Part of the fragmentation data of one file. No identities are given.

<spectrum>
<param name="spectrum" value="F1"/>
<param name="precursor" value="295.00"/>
<Mz>45.000 118.000 157.000 201.000 245.000</Mz>
<i>0.13 0.06 0.04 0.08 1.00</i>
</spectrum>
